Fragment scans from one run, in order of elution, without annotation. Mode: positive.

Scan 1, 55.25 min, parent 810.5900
strong (>30%): 183.9922 750.5726 751.5406
medium (5-30%): 392.2560 393.2592 394.2664 417.3139 418.3068 419.3079 625.5326 627.5447 629.6301 630.6369 647.6478 648.6356 669.6116 792.6873
weak (<5%): 791.7097

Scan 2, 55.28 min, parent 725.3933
strong (>30%): 351.3163 708.2796
medium (5-30%): 333.3128 339.9555
weak (<5%): 364.2729

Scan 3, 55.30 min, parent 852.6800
strong (>30%): 184.0200 711.6601
medium (5-30%): 184.9647 653.5660 709.6727 710.6669 794.6287 835.5480
weak (<5%): 792.6717 793.6154 834.9332

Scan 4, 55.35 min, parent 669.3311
strong (>30%): 295.2493 613.4853 650.6830 651.9750
medium (5-30%): 283.2066 311.3305 339.9759 557.4042 612.5325
weak (<5%): 277.2843 385.2961 544.5084 545.4359

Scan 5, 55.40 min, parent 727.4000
strong (>30%): 351.3316 352.3796 353.3723 710.3253
medium (5-30%): 333.4059 334.3895 340.0459 341.0308 341.9296 363.3687 364.2806 365.3293 668.5914
weak (<5%): 578.0344 708.9250

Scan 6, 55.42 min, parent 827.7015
strong (>30%): 184.0326 686.6498
medium (5-30%): 184.9871 628.5933 685.6896 809.6962
weak (<5%): 684.6097

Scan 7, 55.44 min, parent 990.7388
strong (>30%): 648.7127 665.6906 666.7866 854.6637 954.8970 972.7951 973.6527
medium (5-30%): 279.1142 385.1617 631.4385 740.5395 749.3419 772.6480 810.7368 828.8609 920.7576 934.6254 944.5001

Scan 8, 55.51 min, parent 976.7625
strong (>30%): 652.6599
medium (5-30%): 632.6751 634.6786 650.8003 652.0598 814.7222
weak (<5%): 631.5732 633.6498 958.8285

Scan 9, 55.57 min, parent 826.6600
strong (>30%): 184.0026 685.6200
medium (5-30%): 627.5583 684.6425
weak (<5%): 683.6223

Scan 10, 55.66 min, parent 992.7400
strong (>30%): 668.7772 856.5900 974.9498 975.8569
medium (5-30%): 376.3441 382.2060 607.7790 650.7073 663.6677 666.5038 670.7681 691.8068 752.3196 784.4427 901.4171 933.6159 949.6418 958.0179

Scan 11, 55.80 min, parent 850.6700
strong (>30%): 184.0243 709.6370
medium (5-30%): 790.6455 791.6335
weak (<5%): 577.5499 651.5688

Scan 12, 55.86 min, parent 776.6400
strong (>30%): 184.0085 385.2599 392.2804
medium (5-30%): 184.9979 186.0004 387.3100 390.2471 591.5590 635.5963 652.6116 758.5493
weak (<5%): 577.6166 733.5164

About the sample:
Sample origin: Homo sapiens
MS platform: LTQ Orbitrap Velos
Preparation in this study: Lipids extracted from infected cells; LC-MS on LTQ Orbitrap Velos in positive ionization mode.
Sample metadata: material: cells; treatment: mock infection; method: lipidomics, positive ionization, LTQ Orbitrap Velos; dose: MOI 5; time: 60 h post-infection; strain: 2B4
Data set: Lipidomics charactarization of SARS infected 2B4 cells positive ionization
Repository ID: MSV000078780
